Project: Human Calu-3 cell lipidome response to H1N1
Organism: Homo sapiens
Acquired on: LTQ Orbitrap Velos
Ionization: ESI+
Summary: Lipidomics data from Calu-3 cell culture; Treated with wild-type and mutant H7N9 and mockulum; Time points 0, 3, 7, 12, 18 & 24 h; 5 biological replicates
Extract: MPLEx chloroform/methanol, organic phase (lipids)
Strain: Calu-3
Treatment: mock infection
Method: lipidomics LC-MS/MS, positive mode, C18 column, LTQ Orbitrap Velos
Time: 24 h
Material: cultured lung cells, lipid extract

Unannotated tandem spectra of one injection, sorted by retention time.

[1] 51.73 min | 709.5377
M/Z, abundance
124.9982, 3
184.0709, 100
185.0744, 35
186.0751, 29
187.0787, 4

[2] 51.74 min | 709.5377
M/Z, abundance
183.9746, 100
184.9690, 39
185.9686, 33
187.0581, 5

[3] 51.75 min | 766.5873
M/Z, abundance
184.0620, 26
185.1359, 7
347.1911, 4
401.1867, 2
447.0192, 3
480.4083, 2
581.7175, 3
583.4716, 20
584.5455, 4
594.6144, 6
623.7441, 4
624.4843, 8
625.6550, 92
642.5231, 3
652.8063, 3
668.4429, 19
707.5813, 100
708.5593, 30
709.3900, 3
728.6942, 5
731.8960, 2
738.5461, 5

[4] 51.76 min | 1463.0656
M/Z, abundance
706.5933, 83
707.5585, 23
720.5944, 12
721.6827, 3
756.5721, 100
757.5785, 31
770.5918, 15
771.6558, 4
889.7175, 5
939.7042, 7
940.6567, 3
1403.1755, 5
1404.1287, 3

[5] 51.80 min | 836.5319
M/Z, abundance
183.9880, 15
245.8588, 8
308.8934, 13
356.4112, 8
366.3014, 9
370.2645, 14
390.2783, 11
478.8297, 10
497.3780, 14
501.2437, 9
508.1882, 8
534.6605, 10
610.2092, 9
613.5928, 8
748.5729, 20
749.4890, 9
777.6329, 16
790.5586, 13
798.2184, 9
805.0433, 8
818.5721, 100
826.1135, 12

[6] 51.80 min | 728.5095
M/Z, abundance
146.9799, 100
184.0708, 28
413.2008, 2
441.2322, 3
523.4650, 46
545.4465, 83
668.4786, 2
669.4379, 66
728.5098, 44

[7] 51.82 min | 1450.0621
M/Z, abundance
703.7411, 4
704.6851, 5
706.5309, 90
707.5894, 6
720.6940, 12
741.7061, 3
742.7642, 3
744.5131, 100
745.5029, 7
746.5405, 6
758.5134, 22
770.7836, 3
830.6191, 3
889.6744, 13
927.7551, 19
928.6478, 7
929.7015, 4
1078.4917, 3
1368.8313, 3
1391.2140, 11
1396.2986, 6
1431.2627, 3

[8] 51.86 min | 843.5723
M/Z, abundance
164.0443, 47
303.0194, 39
322.2388, 40
371.4520, 50
395.3964, 92
436.7596, 38
455.3408, 34
558.3790, 36
559.9341, 69
583.2888, 94
618.4493, 89
681.5546, 100
756.2244, 40
786.5170, 44
793.6986, 36
807.4893, 60
808.9377, 59
819.4254, 46
820.3457, 41
825.0370, 44
826.7101, 57
831.2502, 81

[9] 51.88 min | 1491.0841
M/Z, abundance
706.5818, 56
707.5956, 74
708.5970, 44
709.6409, 7
720.6181, 9
721.6106, 9
722.6503, 6
782.6180, 45
783.6506, 100
784.6317, 81
785.5923, 16
796.6200, 7
797.6191, 12
798.6619, 13
799.5123, 2
889.6755, 2
890.7198, 4
891.6709, 3
966.7305, 6
967.7106, 5
1431.1053, 10
1432.2522, 2

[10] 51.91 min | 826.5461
M/Z, abundance
120.9646, 50
184.0707, 100
194.9990, 7
222.0107, 24
223.0139, 5
223.9679, 2
224.0149, 3
339.2846, 34
340.2885, 27
361.2663, 5
362.2719, 2
367.3157, 28
368.3193, 29
389.2983, 4
390.2974, 4
459.2426, 20
460.2450, 18
487.2734, 12
488.2749, 17
685.4196, 2

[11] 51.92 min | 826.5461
M/Z, abundance
164.9424, 16
184.1274, 39
221.9480, 16
459.3746, 45
460.2364, 48
486.4709, 48
487.3644, 51
521.4124, 23
537.6152, 27
558.5325, 21
587.6022, 33
601.1336, 24
611.5833, 35
641.8756, 18
646.7800, 85
652.7575, 23
664.9817, 21
701.0559, 17
790.8936, 22
804.9006, 17
808.7495, 100
810.2487, 21

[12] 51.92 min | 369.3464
M/Z, abundance
95.0845, 32
107.0844, 14
109.1000, 39
121.0997, 18
123.1154, 19
133.0996, 16
135.1152, 44
147.1150, 61
149.1306, 26
161.1305, 56
163.1461, 14
175.1459, 27
189.1613, 16
201.1611, 12
203.1767, 14
215.1766, 21
243.2075, 16
257.2232, 12
259.2387, 19
273.2544, 11
287.2697, 11
369.3470, 100

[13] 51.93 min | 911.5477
M/Z, abundance
282.9655, 53
629.5933, 27
651.5988, 100
669.6719, 6

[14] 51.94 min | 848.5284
M/Z, abundance
120.9646, 16
124.0354, 6
222.0108, 100
341.3009, 4
627.5253, 6
649.5078, 16

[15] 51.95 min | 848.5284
M/Z, abundance
221.9119, 100
564.3003, 2
627.5437, 16
649.5494, 76
650.3983, 2
747.4990, 73

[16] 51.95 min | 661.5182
M/Z, abundance
95.0844, 3
97.1000, 3
109.0998, 2
121.0995, 4
135.1150, 4
256.2599, 3
264.2649, 64
280.2598, 27
502.4910, 100
520.5012, 53

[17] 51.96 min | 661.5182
M/Z, abundance
152.0389, 29
196.9810, 36
205.2311, 37
240.0481, 32
246.9913, 28
288.0155, 61
289.3373, 52
321.3014, 51
343.0017, 38
366.1055, 38
377.2377, 47
387.1404, 53
395.8098, 36
405.0904, 88
454.1231, 47
497.2956, 58
512.1071, 41
520.7258, 47
534.0704, 91
605.4256, 100
643.4805, 78
655.8815, 50

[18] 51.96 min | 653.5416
M/Z, abundance
91.0531, 45
93.0688, 32
95.0844, 62
97.1001, 24
105.0686, 37
107.0842, 19
109.0998, 38
117.0684, 18
119.0841, 45
121.0996, 15
123.1153, 21
129.0682, 10
131.0838, 25
133.0995, 31
137.1305, 10
143.0838, 10
145.0991, 19
147.1148, 15
203.1764, 19
267.2638, 10
341.3006, 16
653.5405, 100

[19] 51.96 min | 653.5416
M/Z, abundance
169.1206, 7
171.0906, 6
173.1656, 7
183.1380, 7
185.0859, 9
199.2386, 6
201.1479, 7
203.1956, 12
213.1820, 6
225.1080, 9
227.1744, 9
239.1866, 6
241.2096, 6
267.2617, 16
269.2588, 6
295.2880, 15
313.2150, 10
341.2759, 100
351.2485, 6
367.2720, 15
369.2549, 30
635.5817, 6

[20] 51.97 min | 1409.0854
M/Z, abundance
703.5942, 57
706.5392, 72
707.4150, 2
717.6210, 5
720.5444, 7
889.5836, 100
890.5308, 4

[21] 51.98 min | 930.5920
M/Z, abundance
300.1517, 43
301.0286, 83
302.1122, 24
341.1751, 69
395.3541, 22
629.7843, 31
630.5370, 33
668.6071, 83
669.7101, 27
670.7065, 25
674.5123, 24
692.6975, 48
716.8535, 35
827.6309, 47
870.8656, 27
871.4733, 39
872.7419, 24
887.8701, 46
898.5402, 37
912.3293, 56
912.9735, 100
913.7100, 32

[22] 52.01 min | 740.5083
M/Z, abundance
154.9136, 4
184.0051, 69
185.1373, 6
211.1122, 3
265.0714, 5
303.3258, 4
403.2425, 11
421.2503, 9
449.3172, 2
475.1564, 4
531.5590, 2
599.5472, 100
600.5609, 35
605.5784, 12
643.6594, 4
681.6901, 3
682.5206, 6
695.0460, 2

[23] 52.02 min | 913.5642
M/Z, abundance
93.0687, 3
95.0844, 7
97.0999, 2
107.0842, 2
109.0997, 4
121.1001, 2
184.0708, 21
203.0497, 7
265.0050, 7
267.0097, 2
283.0150, 100
284.0186, 30
285.0197, 18
313.2482, 3
341.3010, 5
369.2727, 5
631.5493, 6

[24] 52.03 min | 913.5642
M/Z, abundance
264.9745, 2
282.9632, 62
283.9488, 16
284.9813, 8
341.2909, 2
628.3906, 4
629.5397, 7
630.5809, 13
631.5989, 26
651.5817, 31
652.5690, 50
653.5505, 100
654.2999, 4
671.5966, 6

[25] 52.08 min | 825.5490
M/Z, abundance
95.0845, 10
97.1001, 5
102.0537, 4
109.1001, 7
111.1157, 3
120.9646, 98
121.0999, 6
124.0355, 12
135.1160, 6
149.1303, 3
184.0709, 16
195.0000, 10
222.0108, 100
223.0144, 13
293.2815, 3
339.2850, 85
361.2661, 5
367.3160, 81
389.2996, 4
459.2425, 12
487.2719, 11
604.5298, 6

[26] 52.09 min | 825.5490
M/Z, abundance
221.9473, 23
222.9737, 3
339.2612, 9
361.3027, 3
367.3185, 3
459.2500, 100
487.2788, 93
604.4493, 5
626.5551, 4
723.6122, 4
724.6278, 11
807.6647, 6

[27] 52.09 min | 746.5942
M/Z, abundance
184.0169, 100
185.1157, 12
622.6595, 3
687.0096, 4
687.7278, 3

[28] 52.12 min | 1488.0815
M/Z, abundance
706.5801, 76
707.5214, 3
720.5544, 12
732.5941, 2
756.6172, 2
782.6158, 100
783.6658, 3
796.6537, 16
889.6052, 3
965.6736, 7
1429.0828, 6

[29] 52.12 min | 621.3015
M/Z, abundance
104.1058, 91
105.1091, 15
147.1146, 7
159.0783, 6
184.0708, 21
213.1624, 5
215.1399, 16
223.0487, 27
241.0574, 4
243.1711, 5
244.9933, 5
271.2014, 31
279.1109, 29
295.1059, 4
321.0232, 4
335.1734, 13
377.0871, 9
433.1482, 51
453.1163, 27
509.1772, 38
565.2487, 4
621.3010, 100

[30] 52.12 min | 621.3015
M/Z, abundance
140.0191, 7
142.9411, 8
165.0833, 6
283.1356, 5
313.1811, 3
331.9945, 6
335.0993, 12
369.1904, 12
377.0880, 29
415.2157, 4
433.2292, 100
441.3567, 7
442.3750, 4
451.5125, 6
453.4820, 4
477.8039, 3
490.6910, 15
509.3232, 67
545.6114, 7
565.3792, 39
602.5262, 4
603.8323, 13

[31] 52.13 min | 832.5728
M/Z, abundance
184.0101, 100
207.9203, 5
222.1281, 6
257.2899, 4
297.9306, 3
305.3719, 8
310.0815, 3
478.7345, 3
492.1757, 6
528.2792, 4
544.5305, 5
611.8855, 5
617.7040, 6
678.4669, 8
691.6202, 12
708.7913, 3
731.6742, 7
745.5775, 35
788.3698, 8
791.8644, 5
804.0443, 7
830.1260, 3

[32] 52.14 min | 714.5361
M/Z, abundance
184.0168, 100
238.1708, 5
341.3235, 8
414.1650, 7
435.7462, 7
474.3616, 5
476.0875, 17
486.3412, 7
539.6343, 4
564.3002, 10
569.9636, 6
573.6775, 5
586.4509, 4
639.6865, 9
652.4769, 16
653.4081, 8
654.3883, 10
655.0541, 7
664.5919, 7
682.6228, 6
695.3696, 7
696.8433, 14

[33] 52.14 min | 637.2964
M/Z, abundance
109.1446, 4
126.0112, 4
126.0397, 4
147.1145, 17
184.0705, 68
185.0743, 12
239.0440, 8
295.1049, 6
322.1841, 4
337.0191, 75
393.0809, 82
413.0383, 4
425.3135, 5
456.6961, 4
469.1111, 24
525.1724, 100
581.2341, 92

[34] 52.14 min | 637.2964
M/Z, abundance
184.0871, 3
375.1484, 3
425.3890, 9
426.3492, 4
431.1666, 4
489.3853, 3
525.2979, 4
563.5956, 2
581.3574, 100
619.4570, 2

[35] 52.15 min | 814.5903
M/Z, abundance
183.9254, 100
186.0565, 14
343.7763, 17
434.3395, 14
460.9921, 29
531.2674, 40
535.1743, 25
550.1972, 13
554.4337, 14
558.4077, 20
623.7708, 18
629.8884, 57
655.5498, 16
656.3662, 14
673.3247, 14
694.0807, 13
716.6321, 60
755.8168, 22
768.4001, 11
776.6682, 16
796.6871, 68
811.6611, 35

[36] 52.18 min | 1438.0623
M/Z, abundance
706.5583, 94
707.6100, 6
720.5714, 12
730.6741, 4
731.6890, 6
732.5887, 100
733.5826, 3
746.5916, 15
889.6580, 7
915.5775, 7
1379.0686, 5

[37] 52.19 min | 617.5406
M/Z, abundance
91.0534, 3
93.0688, 9
95.0844, 71
97.1000, 21
107.0842, 8
109.0998, 43
111.1157, 10
119.0839, 3
121.0996, 21
123.1152, 24
133.0997, 5
135.1152, 13
137.1308, 14
147.1143, 4
149.1305, 8
151.1461, 5
161.1303, 4
175.1459, 5
189.1610, 5
277.2488, 9
279.2642, 3
617.5420, 100

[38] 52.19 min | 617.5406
M/Z, abundance
135.1509, 13
161.1653, 14
175.1994, 11
177.1387, 12
189.2104, 11
191.1798, 15
249.1755, 13
259.2342, 15
261.3171, 11
265.2257, 31
267.3151, 52
273.2186, 15
277.2814, 60
287.2812, 15
291.3604, 21
313.3069, 11
327.3240, 34
333.3539, 100
347.3173, 14
361.3347, 29
543.6841, 33
599.7670, 18

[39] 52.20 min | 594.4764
M/Z, abundance
104.1058, 100
124.9983, 3
184.0709, 15
594.4778, 39

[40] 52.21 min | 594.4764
M/Z, abundance
177.1403, 55
211.0204, 33
236.2557, 100
253.0867, 52
254.3203, 41
281.1740, 45
293.1768, 41
311.3359, 44
343.9584, 46
370.0719, 55
442.6899, 39
460.2621, 27
490.4205, 30
496.1483, 28
507.4368, 72
518.6312, 91
528.1047, 88
535.2422, 100
539.6431, 68
571.5698, 48
576.5894, 68
577.2890, 49

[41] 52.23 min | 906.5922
M/Z, abundance
397.9408, 34
494.6948, 16
509.1555, 41
538.2775, 16
599.4481, 18
609.4387, 30
628.3573, 29
632.8770, 17
646.5526, 22
662.9687, 17
675.6104, 13
683.7352, 14
721.4121, 14
728.7091, 26
818.6733, 14
833.3995, 26
846.7876, 100
853.8845, 24
870.4523, 20
889.0996, 72
889.7601, 31
901.7994, 38

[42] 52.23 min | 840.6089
M/Z, abundance
184.0390, 48
237.9327, 12
463.0160, 5
467.1559, 6
474.1801, 5
534.1010, 5
538.6222, 5
642.0807, 5
653.4390, 11
655.5748, 100
656.2008, 6
657.3807, 10
699.6249, 7
728.4513, 7
739.6053, 25
775.6187, 6
781.6267, 35
784.5422, 9
796.5870, 6
822.5033, 36
823.7366, 12
829.0825, 9

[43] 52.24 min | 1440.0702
M/Z, abundance
706.5955, 77
707.5837, 87
708.5975, 19
720.6077, 11
721.6224, 13
722.6399, 3
732.6166, 79
733.6094, 100
734.6104, 27
746.6326, 13
747.6578, 15
748.6600, 3
889.7324, 3
890.6626, 5
915.6908, 3
916.6727, 6
1380.0679, 7
1381.1562, 3

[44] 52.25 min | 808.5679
M/Z, abundance
184.0558, 100
185.0217, 17
185.9740, 4
192.9198, 2
307.0214, 6
436.1168, 2
470.2722, 3
516.9554, 4
520.4122, 7
525.3244, 5
543.8978, 3
545.4105, 5
548.1965, 3
623.6307, 4
625.4783, 7
664.7278, 5
710.5502, 3
732.7823, 3
749.7552, 5
750.3804, 3
762.6371, 4
803.6821, 4

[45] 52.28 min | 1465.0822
M/Z, abundance
732.6245, 100
733.5908, 29
746.6146, 15
747.6018, 5
915.6349, 5
1405.0554, 2

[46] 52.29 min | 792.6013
M/Z, abundance
124.9980, 2
146.9798, 21
184.0708, 100
185.0742, 7
186.0750, 2
587.4949, 7
609.4771, 20
733.4637, 5

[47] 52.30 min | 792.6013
M/Z, abundance
183.9616, 13
605.5630, 4
607.5632, 7
609.5209, 16
651.5383, 7
733.4946, 100
734.5394, 5
774.5365, 6

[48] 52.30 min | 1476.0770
M/Z, abundance
706.6093, 83
707.5063, 4
720.6521, 13
732.6171, 52
733.5502, 5
742.6611, 4
743.7443, 5
744.6161, 52
746.6264, 8
758.6826, 8
767.7009, 3
768.7335, 4
769.8576, 9
770.6200, 100
784.5043, 18
889.7161, 4
915.6481, 3
927.5691, 3
953.6504, 6
954.6190, 3
955.6674, 3
1417.1554, 8

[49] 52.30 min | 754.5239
M/Z, abundance
95.0845, 3
109.0999, 2
146.9800, 100
184.0710, 29
265.2493, 2
413.2015, 3
467.2473, 3
549.4808, 44
571.4620, 50
695.4535, 11
754.5256, 3

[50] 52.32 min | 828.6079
M/Z, abundance
184.0329, 100
304.0958, 3
371.8821, 6
478.4993, 8
487.2694, 15
502.5901, 12
524.3076, 3
528.5163, 22
562.0868, 3
645.2480, 38
768.7299, 5
769.5195, 87
770.9062, 9
774.9139, 2
811.2964, 5
817.7163, 16

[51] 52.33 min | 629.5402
M/Z, abundance
91.0533, 10
93.0688, 30
95.0845, 75
97.1001, 22
105.0687, 10
107.0843, 29
109.1000, 50
111.1158, 13
119.0843, 13
121.0998, 45
123.1154, 27
133.0992, 14
135.1152, 28
137.1307, 10
159.1151, 10
163.1463, 8
267.2653, 8
271.2390, 10
339.2856, 10
341.3009, 100
395.3107, 10
629.5424, 98

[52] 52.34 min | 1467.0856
M/Z, abundance
732.6234, 49
733.5969, 100
734.5791, 83
735.5687, 29
746.6308, 7
747.6202, 15
748.6135, 11
749.6801, 4
916.7566, 8
917.6738, 5
918.7139, 4
1407.1729, 3
1408.0807, 4

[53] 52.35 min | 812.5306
M/Z, abundance
184.0639, 29
208.0315, 9
262.9285, 6
482.5355, 9
490.3946, 6
572.3592, 7
573.1423, 5
595.5480, 5
605.7540, 24
627.6285, 100
628.3806, 4
629.6986, 11
662.4617, 5
700.6688, 6
712.5292, 4
714.6709, 28
725.4015, 9
753.5439, 26
772.1328, 5
794.6837, 47
795.6418, 10
812.5337, 46

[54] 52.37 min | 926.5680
M/Z, abundance
241.2567, 51
283.2326, 76
341.3964, 19
491.1024, 18
569.2455, 39
570.0173, 34
584.4331, 32
586.6779, 29
594.6183, 36
602.8634, 30
626.0592, 56
666.6615, 32
732.5140, 90
741.7269, 38
764.6649, 53
778.6141, 25
841.4745, 23
864.9996, 25
867.8889, 20
907.9504, 61
909.2006, 100
917.7810, 36

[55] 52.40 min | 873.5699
M/Z, abundance
184.0313, 24
188.1075, 10
235.1378, 19
252.1731, 18
283.0783, 29
309.2386, 22
437.4017, 25
479.2264, 23
548.4967, 36
549.5447, 16
587.5228, 44
590.5583, 20
591.5861, 38
613.6490, 89
687.8185, 22
688.8527, 16
702.2679, 14
775.6578, 20
786.4437, 14
814.6880, 34
838.2458, 28
856.7310, 100

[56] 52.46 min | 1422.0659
M/Z, abundance
688.9025, 3
689.7598, 6
690.6283, 100
704.6925, 11
706.5594, 7
715.6598, 3
716.6210, 13
730.6418, 2
732.6161, 75
733.7008, 4
746.6691, 14
873.6678, 4
889.6635, 2
915.7177, 11
1363.0846, 6

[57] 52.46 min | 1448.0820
M/Z, abundance
714.5548, 11
715.6318, 15
716.5983, 100
729.7063, 2
730.5970, 11
732.5835, 68
733.6040, 13
734.6582, 2
746.6412, 10
747.6743, 3
899.7133, 4
915.7444, 10
1389.0820, 6

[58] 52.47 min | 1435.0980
M/Z, abundance
685.5944, 3
702.5623, 12
703.5667, 59
706.5442, 2
717.7108, 4
732.5629, 93
733.6445, 5
746.5453, 8
886.6758, 2
915.6168, 100

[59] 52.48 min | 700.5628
M/Z, abundance
146.9798, 6
184.0709, 22
252.2654, 13
264.2650, 100
282.2753, 12

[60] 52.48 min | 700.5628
M/Z, abundance
195.0463, 7
217.1199, 11
391.0674, 11
419.1242, 6
436.5182, 6
481.0610, 7
487.6891, 13
500.9100, 11
505.8224, 9
536.4755, 7
567.1702, 10
576.9969, 36
581.3826, 8
582.1587, 8
608.1150, 12
619.5052, 8
630.6322, 7
641.4654, 100
661.3787, 10
682.3840, 47
686.6620, 7
700.5662, 43

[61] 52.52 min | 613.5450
M/Z, abundance
157.1337, 16
159.1077, 8
173.1168, 6
175.1071, 10
187.0747, 10
197.2296, 6
203.1207, 48
213.1090, 7
215.2152, 9
221.2451, 6
241.2260, 8
253.2618, 18
269.2475, 100
283.3456, 8
287.2207, 18
309.3474, 14
327.3730, 28
345.3925, 7
381.4141, 25
449.3943, 9
522.5977, 6
595.7028, 6

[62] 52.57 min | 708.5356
M/Z, abundance
124.9983, 3
184.0709, 100
185.0744, 26
186.0751, 11

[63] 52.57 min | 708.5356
M/Z, abundance
184.0074, 100
185.0180, 30
186.1162, 12
